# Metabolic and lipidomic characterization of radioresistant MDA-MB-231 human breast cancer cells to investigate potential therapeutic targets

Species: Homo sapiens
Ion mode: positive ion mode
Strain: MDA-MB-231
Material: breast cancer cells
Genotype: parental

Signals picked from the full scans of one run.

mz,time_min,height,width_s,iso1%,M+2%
802.7,1.19,7.6e4,3,-,-
819.4,1.19,5.3e4,5,-,-
563.1,1.19,6.2e4,1,-,-
787.2,1.19,1.4e5,4,59,-
785.4,1.19,3.6e4,2,-,-
1010.3,1.20,4.1e4,4,-,-
578.3,1.20,3.6e4,9,-,-
786.1,1.20,7.4e4,1,-,-
803.3,1.20,6.7e4,0,-,-
802.6,1.20,6.8e4,7,-,-
732.5,1.20,6.7e4,7,54,-
758.5,1.20,5.1e4,5,-,-
1011.3,1.21,1.4e5,2,79,-
800.6,1.21,4.9e4,3,-,-
803.1,1.21,9.1e4,11,-,-
563.3,1.21,4.9e4,1,-,-
1013.7,1.22,4.7e4,2,-,-
1011.2,1.22,1.4e5,6,75,-
787.9,1.22,9.2e4,4,-,-
720.4,1.22,4.2e4,8,-,-
746.6,1.22,3.9e4,4,57,-
761.5,1.22,6.6e4,9,-,-
788.5,1.22,8.2e4,4,-,-
802.1,1.22,4.9e4,7,-,-
818.5,1.23,4.8e4,5,-,-
819.0,1.23,6.9e4,8,-,-
594.9,1.23,3.9e4,4,56,-
801.4,1.24,4.8e4,7,-,-
786.9,1.24,1.6e5,21,-,-
732.6,1.24,6.4e4,2,-,-
801.0,1.24,6.2e4,15,-,-
1010.4,1.25,5.9e4,3,-,-
787.0,1.25,1.5e5,2,-,-
802.8,1.25,7.5e4,8,-,-
1013.2,1.25,5.8e4,4,-,-
818.8,1.26,5.5e4,8,-,-
1010.7,1.26,6.3e4,1,-,-
784.6,1.26,4.3e4,8,75,-
507.6,1.26,5.5e4,5,-,-
746.6,1.27,3.6e4,2,54,-
786.9,1.27,1.4e5,1,-,-
820.3,1.27,4.6e4,7,-,-
506.7,1.27,1.1e5,1,-,-
801.1,1.27,5.6e4,2,-,-
720.4,1.27,4.6e4,6,-,-
803.0,1.27,7.6e4,1,68,-
1010.8,1.28,7.6e4,1,-,-
758.4,1.28,4.8e4,10,-,-
507.6,1.28,5.5e4,5,44,-
804.0,1.28,5.3e4,6,-,-
563.1,1.28,5.2e4,4,59,-
1011.6,1.29,1.3e5,8,-,-
732.5,1.29,6.5e4,3,-,-
784.9,1.29,4.5e4,2,-,-
785.1,1.29,4.2e4,10,-,-
816.8,1.29,4.0e4,7,-,-
1013.4,1.29,5.4e4,4,-,-
782.7,1.29,3.7e4,3,-,-
786.6,1.30,1.3e5,1,76,-
800.5,1.30,4.9e4,4,-,-
746.5,1.30,3.7e4,3,-,-
594.8,1.30,4.3e4,11,-,-
1010.5,1.30,6.2e4,4,-,-
819.0,1.30,5.8e4,2,-,-
578.8,1.30,4.0e4,13,-,-
1010.1,1.30,3.7e4,7,-,-
786.1,1.31,7.2e4,1,-,-
720.4,1.31,4.8e4,4,-,-
758.6,1.31,4.6e4,7,-,-
782.5,1.31,4.0e4,8,72,-
787.1,1.31,1.5e5,13,-,-
819.5,1.31,4.2e4,2,-,-
786.6,1.31,1.4e5,2,-,-
1012.3,1.32,1.1e5,5,70,-
800.7,1.32,6.2e4,10,72,-
758.8,1.32,3.8e4,1,-,-
1009.3,1.32,4.3e4,4,-,-
803.2,1.32,8.1e4,7,-,-
563.2,1.32,6.4e4,6,-,-
801.9,1.32,3.9e4,1,-,-
800.3,1.33,4.3e4,5,-,-
1014.1,1.33,3.9e4,4,-,-
532.1,1.33,4.1e4,5,-,-
819.0,1.34,6.6e4,11,-,-
1010.5,1.34,5.2e4,6,-,-
784.6,1.34,4.8e4,5,-,-
788.4,1.34,8.3e4,6,-,-
720.4,1.34,5.1e4,7,-,-
800.5,1.34,4.9e4,1,76,-
746.5,1.34,3.8e4,6,-,-
785.8,1.34,4.1e4,3,-,-
507.6,1.35,6.2e4,4,-,-
786.9,1.35,1.4e5,1,-,-
733.5,1.35,3.7e4,4,-,-
787.5,1.35,1.1e5,1,-,-
1011.8,1.36,9.4e4,2,-,-
787.2,1.37,1.4e5,6,-,-
819.7,1.37,4.4e4,5,58,-
1012.4,1.37,9.7e4,1,65,-
563.1,1.37,5.6e4,2,-,-
1011.2,1.37,1.2e5,3,79,-
802.7,1.38,8.0e4,11,-,-
802.1,1.38,5.3e4,11,-,-
759.3,1.38,4.0e4,7,-,-
759.8,1.38,3.8e4,3,-,-
801.4,1.38,4.7e4,2,-,-
734.5,1.38,3.9e4,3,-,-
1012.6,1.39,9.7e4,2,-,-
803.2,1.39,7.8e4,7,-,-
732.5,1.39,6.6e4,4,53,-
819.1,1.39,6.4e4,5,-,-
595.0,1.39,3.6e4,2,-,-
506.7,1.39,1.2e5,2,48,24
804.3,1.39,5.1e4,5,-,-
1013.5,1.39,5.9e4,6,-,-
786.5,1.40,1.4e5,4,-,-
789.6,1.40,3.8e4,6,-,-
1011.4,1.40,1.5e5,14,-,-
563.2,1.40,5.8e4,4,48,-
786.7,1.40,1.5e5,7,-,-
761.5,1.40,6.6e4,10,49,-
803.1,1.40,6.2e4,1,77,-
1009.1,1.40,3.8e4,2,-,-
1014.2,1.40,3.9e4,8,-,-
734.5,1.41,3.9e4,6,-,-
1011.8,1.41,1.1e5,3,-,-
804.3,1.41,5.0e4,5,-,-
758.9,1.41,4.0e4,2,-,-
801.0,1.42,6.0e4,9,-,-
507.6,1.42,6.2e4,3,46,-
820.0,1.42,4.3e4,16,84,-
784.4,1.42,3.8e4,3,-,-
1010.9,1.42,9.6e4,1,-,-
506.6,1.43,1.4e5,40,34,21
785.9,1.43,5.0e4,3,-,-
782.5,1.43,3.6e4,7,-,-
819.0,1.43,6.8e4,12,-,-
785.0,1.43,4.4e4,10,-,-
1010.4,1.43,5.6e4,4,-,-
1009.4,1.43,4.2e4,13,-,-
788.0,1.44,9.9e4,6,-,-
802.9,1.44,8.6e4,2,-,-
732.5,1.44,7.5e4,6,-,-
758.6,1.44,4.6e4,9,-,-
801.6,1.44,4.4e4,3,-,-
562.8,1.44,4.0e4,3,-,-
820.2,1.44,3.7e4,5,-,-
1011.3,1.45,1.6e5,10,56,-
804.2,1.45,4.5e4,3,44,-
784.8,1.45,4.2e4,3,-,-
759.9,1.45,3.6e4,1,-,-
761.7,1.45,6.4e4,7,-,-
788.0,1.45,8.4e4,1,-,-
800.2,1.45,3.6e4,3,-,-
746.6,1.46,4.0e4,6,-,-
801.9,1.46,4.7e4,8,-,-
785.5,1.46,3.9e4,7,-,-
803.8,1.46,6.0e4,9,-,-
789.1,1.46,5.4e4,7,-,-
784.6,1.46,4.1e4,6,-,-
801.4,1.46,4.5e4,1,-,-
507.5,1.46,5.0e4,3,-,-
1009.4,1.46,4.2e4,12,-,-
594.8,1.46,3.9e4,8,-,-
801.7,1.47,5.9e4,14,-,-
579.0,1.47,3.6e4,7,-,-
786.9,1.48,1.4e5,3,-,-
610.8,1.48,3.7e4,8,-,-
789.1,1.48,5.8e4,3,-,-
720.5,1.48,5.0e4,8,-,-
784.7,1.48,4.5e4,1,-,-
734.6,1.48,3.6e4,3,-,-
818.5,1.49,4.5e4,7,-,-
1011.7,1.49,1.3e5,5,-,-
578.7,1.49,3.7e4,14,-,-
760.7,1.49,1.0e5,2,-,-
802.6,1.49,7.5e4,7,-,-
786.6,1.49,1.4e5,4,-,-
720.4,1.49,5.9e4,4,-,-
787.7,1.50,1.3e5,15,47,24
803.1,1.50,7.7e4,11,-,-
761.4,1.50,7.0e4,4,-,-
784.5,1.50,4.7e4,5,-,-
733.5,1.50,4.7e4,5,-,-
507.6,1.50,5.4e4,6,-,-
820.2,1.50,3.8e4,8,-,-
782.6,1.50,3.7e4,5,66,-
1012.2,1.51,1.2e5,11,-,-
1013.5,1.51,5.9e4,2,-,-
801.0,1.51,6.4e4,6,-,-
819.2,1.51,6.3e4,9,-,-
760.5,1.51,1.2e5,8,-,-
789.0,1.52,5.3e4,2,-,-
733.6,1.52,4.0e4,3,-,-
804.0,1.52,5.0e4,4,48,-
758.5,1.52,4.6e4,6,-,-
787.1,1.53,1.4e5,12,65,-
761.1,1.53,5.2e4,1,-,-
732.6,1.53,6.5e4,2,-,-
800.7,1.53,6.0e4,5,-,-
804.7,1.53,3.8e4,4,-,-
734.6,1.53,3.8e4,4,48,-
787.9,1.53,1.2e5,8,-,-
594.7,1.53,4.2e4,3,41,-
563.2,1.53,5.5e4,10,-,-
819.3,1.54,6.8e4,6,55,28
789.0,1.54,5.6e4,8,55,-
803.7,1.54,4.5e4,4,-,-
802.1,1.54,4.0e4,3,-,-
746.6,1.54,3.6e4,5,-,-
578.8,1.54,3.9e4,6,-,-
595.3,1.54,3.8e4,5,-,-
720.4,1.55,4.7e4,3,-,-
1010.3,1.55,4.4e4,4,-,-
785.5,1.55,4.1e4,3,-,-
1011.5,1.55,1.3e5,2,82,-
759.1,1.55,4.4e4,8,-,-
746.6,1.55,3.6e4,3,73,-
788.4,1.56,8.3e4,11,54,-
801.2,1.56,4.9e4,4,-,-
758.7,1.56,4.4e4,6,68,-
1009.5,1.56,3.8e4,9,-,-
1012.8,1.56,6.8e4,3,51,-
801.0,1.56,4.6e4,1,-,-
786.3,1.57,1.1e5,2,-,-
785.9,1.57,5.0e4,1,-,-
563.3,1.57,6.2e4,3,-,-
1013.5,1.57,4.7e4,2,65,-
760.5,1.57,1.1e5,2,65,20
507.6,1.57,4.8e4,2,-,-
801.9,1.57,4.2e4,4,-,-
785.2,1.57,3.8e4,2,-,-
803.3,1.57,7.9e4,5,58,-
732.5,1.57,7.0e4,8,-,-
802.2,1.57,4.1e4,1,-,-
614.7,1.59,4.0e4,1,-,-
760.6,1.60,8.9e4,1,-,-
506.7,1.60,7.9e4,1,36,26
732.7,1.60,5.1e4,1,72,-
761.6,1.60,8.4e4,1,17,22
783.4,1.60,3.6e4,1,45,-
760.6,1.64,2.2e5,1,-,-
506.7,1.64,1.8e5,1,45,-
734.7,1.64,8.3e4,1,-,-
786.6,1.64,8.3e4,1,61,-
733.6,1.64,6.3e4,1,-,-
754.7,1.64,5.6e4,1,46,-
784.6,1.64,5.5e4,1,27,-
703.6,1.64,5.4e4,1,65,-
758.7,1.64,5.3e4,1,49,-
783.6,1.64,4.7e4,1,-,-
742.6,1.64,4.5e4,1,-,-
725.6,1.64,4.1e4,1,50,-
756.6,1.64,4.0e4,1,-,-
761.0,1.66,1.8e5,0,45,-
507.1,1.66,1.1e5,1,42,11
733.1,1.66,8.6e4,0,50,-
735.1,1.66,5.2e4,0,45,13
787.0,1.66,5.2e4,1,72,-
788.9,1.66,4.1e4,1,38,-
783.1,1.66,7.0e4,1,49,-
747.1,1.66,4.3e4,1,42,-
762.2,1.66,7.4e4,1,-,-
787.4,1.66,5.5e4,1,71,-
735.4,1.66,4.8e4,0,49,-
759.3,1.66,3.8e4,1,-,-
734.4,1.67,4.2e4,1,-,-
760.5,1.67,9.6e4,1,-,-
506.6,1.67,6.7e4,1,-,-
782.6,1.67,4.9e4,1,-,-
720.6,1.67,3.8e4,1,-,-
762.9,1.67,3.9e4,2,49,-
760.5,1.69,1.7e5,0,48,-
506.6,1.69,1.4e5,0,24,16
732.5,1.69,1.0e5,0,45,-
782.6,1.69,8.2e4,0,51,-
786.6,1.69,6.9e4,0,55,-
507.6,1.69,6.7e4,1,33,-
786.9,1.69,6.1e4,0,-,-
758.6,1.69,4.8e4,0,-,-
720.5,1.69,4.8e4,0,-,-
783.5,1.69,3.8e4,0,-,-
761.8,1.71,5.8e4,1,52,26
760.6,1.71,6.0e4,1,-,-
760.7,1.72,1.6e5,1,43,22
506.9,1.72,1.3e5,1,41,16
506.7,1.72,1.3e5,1,43,16
732.8,1.72,9.8e4,1,44,-
782.7,1.72,8.7e4,1,3,-
786.7,1.72,5.7e4,0,63,-
720.6,1.72,4.9e4,1,49,-
754.7,1.72,4.9e4,1,40,-
734.8,1.72,4.9e4,1,38,-
734.5,1.72,4.4e4,1,43,-
703.7,1.72,4.4e4,1,-,-
758.7,1.72,4.3e4,1,61,-
808.7,1.72,4.2e4,1,49,-
783.7,1.72,4.1e4,1,79,-
746.7,1.72,3.9e4,1,61,-
761.1,1.74,1.7e5,1,49,23
507.3,1.74,1.1e5,0,-,-
783.1,1.74,6.6e4,1,55,-
735.2,1.74,5.5e4,1,47,-
788.0,1.74,5.3e4,2,80,-
747.2,1.74,4.4e4,2,-,-
1011.9,1.74,4.2e4,1,63,-
759.2,1.74,3.7e4,2,66,-
760.8,1.77,6.5e4,2,51,-
782.8,1.77,4.7e4,1,-,-
732.8,1.77,4.1e4,1,-,-
507.0,1.79,4.5e4,3,39,-
761.9,1.80,6.5e4,2,52,27
761.5,1.92,1.0e5,1,-,-
733.7,1.92,4.4e4,1,50,-
732.5,1.94,7.6e4,1,61,-
763.3,1.94,9.6e4,1,11,-
763.7,1.94,9.5e4,1,-,-
765.1,1.94,8.2e4,1,-,-
789.3,1.94,5.4e4,1,80,-
788.9,1.94,5.2e4,1,-,-
785.2,1.94,5.1e4,1,-,-
789.6,1.94,5.1e4,1,-,-
786.1,1.94,4.9e4,1,-,-
790.1,1.94,4.8e4,1,78,-
735.4,1.94,4.3e4,1,-,-
736.3,1.94,4.1e4,1,-,-
736.7,1.94,4.1e4,1,-,-
791.4,1.94,3.6e4,1,71,-
506.6,1.94,1.8e5,1,40,24
786.5,1.94,8.6e4,1,71,-
758.5,1.94,8.1e4,1,61,-
808.6,1.94,6.8e4,1,59,-
734.5,1.94,6.8e4,1,44,-
746.4,1.94,6.3e4,1,61,-
759.5,1.94,4.8e4,1,-,-
718.4,1.94,4.7e4,1,57,-
756.5,1.94,3.6e4,1,65,-
720.5,1.94,1.1e5,1,49,19
754.6,1.94,7.4e4,1,56,-
784.7,1.94,6.7e4,2,77,-
782.3,1.94,5.8e4,1,-,-
704.7,1.94,5.7e4,1,40,-
788.1,1.94,4.8e4,1,-,-
718.6,1.94,4.7e4,1,55,-
725.8,1.94,4.6e4,1,74,-
780.5,1.94,4.2e4,1,60,-
768.5,1.94,3.9e4,1,65,-
725.5,1.94,3.7e4,1,60,-
744.5,1.94,3.7e4,1,51,-
760.6,1.95,3.4e5,1,37,20
506.8,1.95,2.7e5,1,38,13
732.7,1.95,2.2e5,1,41,-
761.6,1.95,1.8e5,1,39,14
782.7,1.95,1.6e5,1,52,-
786.7,1.95,1.2e5,1,50,-
734.7,1.95,1.2e5,1,35,-
758.8,1.95,9.8e4,1,50,-
746.7,1.95,8.9e4,1,43,28
788.6,1.95,7.9e4,1,33,-
706.5,1.95,7.3e4,1,39,14
703.6,1.95,7.1e4,1,54,20
768.7,1.95,6.6e4,1,39,-
810.6,1.95,6.2e4,1,29,-
742.6,1.95,5.6e4,1,38,-
756.8,1.95,5.3e4,1,44,-
770.6,1.95,4.5e4,1,57,-
790.7,1.95,4.4e4,1,-,-
718.8,1.95,4.3e4,1,53,-
730.7,1.95,3.8e4,1,39,-
760.8,1.95,2.5e5,1,51,-
720.8,1.95,8.5e4,1,60,23
754.9,1.95,6.2e4,1,67,-
703.9,1.95,6.0e4,1,-,-
706.8,1.95,5.6e4,1,50,-
742.8,1.95,4.5e4,1,-,-
720.9,1.98,5.1e4,1,-,-
787.0,1.98,5.1e4,1,74,-
735.1,1.98,4.7e4,1,32,-
759.1,1.98,4.2e4,1,-,-
747.2,1.98,4.1e4,1,-,-
789.0,1.98,3.9e4,1,39,-
760.6,1.98,2.2e5,1,49,-
506.7,1.98,1.8e5,1,39,-
732.6,1.98,1.4e5,1,-,-
782.6,1.98,1.0e5,1,-,-
720.5,1.98,7.7e4,1,48,21
758.6,1.98,6.3e4,1,55,-
746.6,1.98,5.9e4,1,-,-
754.6,1.98,5.6e4,1,51,-
788.5,1.98,5.3e4,1,-,-
787.5,1.98,5.0e4,1,71,-
784.6,1.98,4.7e4,1,43,-
703.6,1.98,4.7e4,1,-,-
808.5,1.98,4.5e4,1,58,-
742.6,1.98,4.4e4,1,-,-
810.7,1.98,4.3e4,1,-,-
786.6,1.99,1.0e5,1,-,-
754.5,1.99,6.8e4,1,-,-
758.5,1.99,6.5e4,0,-,-
748.6,1.99,3.9e4,1,-,-
